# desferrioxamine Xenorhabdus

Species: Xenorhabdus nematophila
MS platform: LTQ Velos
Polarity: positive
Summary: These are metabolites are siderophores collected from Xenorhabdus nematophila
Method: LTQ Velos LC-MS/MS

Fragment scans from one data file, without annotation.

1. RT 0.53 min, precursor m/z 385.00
267.048   100; 201.023   26; 185.017   22; 285.083   16; 367.151   9;
183.019   7; 168.019   6

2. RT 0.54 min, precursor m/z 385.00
267.040   100; 201.003   24; 185.050   23; 285.079   16; 367.172   8;
168.041   7; 183.019   7

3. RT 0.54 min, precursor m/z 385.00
267.045   100; 201.011   26; 185.028   23; 285.090   16; 168.027   8;
183.027   7; 367.151   7

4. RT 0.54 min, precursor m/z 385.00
267.041   100; 201.000   25; 185.010   22; 285.056   16; 367.149   8;
167.983   6; 183.001   6

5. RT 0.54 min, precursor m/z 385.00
267.049   100; 200.996   28; 185.025   22; 285.080   16; 367.146   9;
183.002   7; 168.023   7

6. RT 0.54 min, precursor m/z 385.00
267.042   100; 200.984   26; 185.008   24; 285.083   17; 367.128   9;
183.005   7; 167.999   7

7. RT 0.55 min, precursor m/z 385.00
267.062   100; 201.001   24; 185.024   21; 285.111   16; 367.186   9;
183.045   8; 168.038   7

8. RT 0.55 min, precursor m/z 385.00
267.023   100; 200.992   26; 185.003   21; 285.043   16; 367.122   9;
183.016   7; 167.976   7

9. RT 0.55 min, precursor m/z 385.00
267.037   100; 201.000   26; 185.012   22; 285.087   16; 367.120   8;
182.994   8; 168.022   7

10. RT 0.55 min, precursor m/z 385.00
267.055   100; 200.982   25; 185.017   22; 285.060   15; 367.165   8;
183.039   7; 168.025   7

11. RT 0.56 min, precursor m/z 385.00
267.038   100; 200.977   26; 184.997   22; 285.052   16; 367.111   10;
183.026   8; 167.991   6

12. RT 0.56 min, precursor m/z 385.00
267.078   100; 201.025   25; 185.035   22; 285.092   16; 367.198   8;
183.071   7; 168.033   7

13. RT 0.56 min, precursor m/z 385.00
267.030   100; 201.015   26; 185.017   22; 285.073   15; 367.134   8;
183.006   7; 168.011   7

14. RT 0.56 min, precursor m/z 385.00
267.052   100; 201.006   25; 185.013   23; 285.088   17; 367.135   9;
168.018   8; 183.024   7

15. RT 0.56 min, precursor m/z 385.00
267.072   100; 201.033   28; 185.049   21; 285.101   18; 367.183   10;
168.022   7; 183.049   7

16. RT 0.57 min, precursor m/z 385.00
267.057   100; 200.967   25; 185.006   23; 285.032   16; 367.123   9;
183.023   7; 167.978   7

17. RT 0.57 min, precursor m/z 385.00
267.066   100; 201.038   24; 185.052   22; 285.111   16; 367.189   8;
183.029   7; 168.031   6

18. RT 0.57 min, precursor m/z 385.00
267.037   100; 201.001   27; 185.013   22; 285.088   16; 367.152   8;
182.998   7; 167.981   7

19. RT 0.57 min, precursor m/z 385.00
267.075   100; 201.021   26; 185.043   23; 285.089   15; 367.164   9;
183.011   7; 168.029   7; 165.074   2

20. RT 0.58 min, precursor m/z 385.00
267.079   100; 201.005   27; 185.029   22; 285.097   16; 367.150   8;
168.028   8; 183.042   7

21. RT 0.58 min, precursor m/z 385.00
267.041   100; 200.959   25; 185.003   23; 285.062   18; 367.104   9;
182.987   7; 167.994   6

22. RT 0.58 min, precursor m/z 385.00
267.088   100; 201.024   27; 185.041   22; 285.098   15; 367.180   9;
183.044   8; 168.018   7

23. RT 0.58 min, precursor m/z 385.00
267.099   100; 201.049   27; 185.073   24; 285.128   17; 367.219   9;
183.047   8; 168.049   7

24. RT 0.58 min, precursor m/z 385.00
267.070   100; 201.029   25; 185.015   24; 285.092   16; 367.170   9;
183.021   8; 168.002   7

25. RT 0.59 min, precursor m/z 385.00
267.050   100; 201.010   27; 184.995   23; 285.079   16; 367.172   10;
168.023   8; 182.995   7

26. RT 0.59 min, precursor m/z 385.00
267.062   100; 201.014   25; 185.036   24; 285.100   15; 367.169   9;
183.014   7; 168.006   7

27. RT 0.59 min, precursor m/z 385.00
267.073   100; 201.011   25; 185.043   22; 285.055   15; 367.173   8;
183.017   7; 168.015   6

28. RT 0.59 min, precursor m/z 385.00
267.028   100; 200.994   27; 185.010   20; 285.046   16; 367.124   8;
182.995   7; 167.988   6

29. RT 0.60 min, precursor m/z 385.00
267.024   100; 200.970   27; 185.018   22; 285.059   18; 367.140   9;
182.979   8; 167.996   7

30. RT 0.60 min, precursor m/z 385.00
267.076   100; 201.012   26; 185.020   22; 285.096   16; 367.178   8;
183.031   7; 168.016   7

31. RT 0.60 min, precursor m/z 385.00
267.058   100; 201.019   27; 185.027   24; 285.102   18; 367.149   9;
183.037   8; 168.001   8

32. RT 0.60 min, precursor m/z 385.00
267.048   100; 201.012   26; 185.026   22; 285.076   17; 367.137   8;
183.004   6; 167.990   6

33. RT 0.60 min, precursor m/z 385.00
267.036   100; 200.991   27; 185.052   21; 285.094   15; 367.153   8;
183.000   8; 168.030   6

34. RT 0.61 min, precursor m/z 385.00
267.062   100; 200.998   26; 185.046   24; 285.093   17; 367.180   9;
168.006   7; 183.015   6

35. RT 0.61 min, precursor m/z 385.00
267.073   100; 201.001   27; 185.048   22; 285.092   17; 367.168   9;
168.012   8; 183.043   7

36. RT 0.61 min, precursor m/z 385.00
267.042   100; 200.997   26; 185.002   22; 285.097   17; 367.165   9;
183.021   8; 167.996   7

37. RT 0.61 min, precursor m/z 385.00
267.079   100; 201.023   26; 185.051   23; 285.096   17; 367.190   10;
183.039   7; 168.055   7

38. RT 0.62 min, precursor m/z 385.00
267.066   100; 201.023   25; 185.016   22; 285.093   16; 367.162   8;
167.991   6; 182.992   6

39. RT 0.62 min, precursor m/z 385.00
267.041   100; 200.991   27; 185.016   22; 285.061   18; 367.143   9;
183.019   7; 168.025   7

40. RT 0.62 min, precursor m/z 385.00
267.059   100; 201.007   25; 185.028   21; 285.089   17; 367.190   9;
183.022   7; 168.017   7

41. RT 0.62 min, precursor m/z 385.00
267.057   100; 201.005   27; 185.040   23; 285.081   16; 367.153   9;
183.026   7; 168.043   6

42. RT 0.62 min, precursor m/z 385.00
267.056   100; 201.001   26; 185.034   20; 285.067   16; 367.158   9;
183.023   7; 168.014   7; 154.028   2

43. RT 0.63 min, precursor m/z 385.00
267.060   100; 200.996   27; 185.022   23; 285.058   17; 367.149   8;
168.014   8; 182.992   8

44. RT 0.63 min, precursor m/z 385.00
267.075   100; 201.028   27; 185.059   22; 285.086   16; 367.207   8;
183.011   7; 168.037   7

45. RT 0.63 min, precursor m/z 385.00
267.069   100; 201.009   26; 185.022   21; 285.113   16; 367.152   9;
168.023   7; 183.031   7

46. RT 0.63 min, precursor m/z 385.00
267.048   100; 200.983   25; 184.995   22; 285.034   15; 367.140   8;
182.976   7; 167.983   6

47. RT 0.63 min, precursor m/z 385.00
267.050   100; 200.999   23; 185.005   21; 285.114   16; 367.170   9;
183.047   8; 168.037   7

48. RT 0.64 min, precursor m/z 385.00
267.049   100; 201.008   27; 185.031   22; 285.098   17; 367.180   8;
168.019   6; 183.015   6

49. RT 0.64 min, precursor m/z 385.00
267.068   100; 201.029   26; 185.057   22; 285.084   15; 367.167   8;
183.051   8; 168.035   6

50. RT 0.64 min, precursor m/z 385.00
267.017   100; 201.002   26; 185.001   22; 285.050   16; 367.154   9;
168.007   7; 182.988   7

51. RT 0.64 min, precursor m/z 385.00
267.059   100; 201.021   27; 185.041   23; 285.073   16; 367.154   9;
168.017   8; 183.024   7
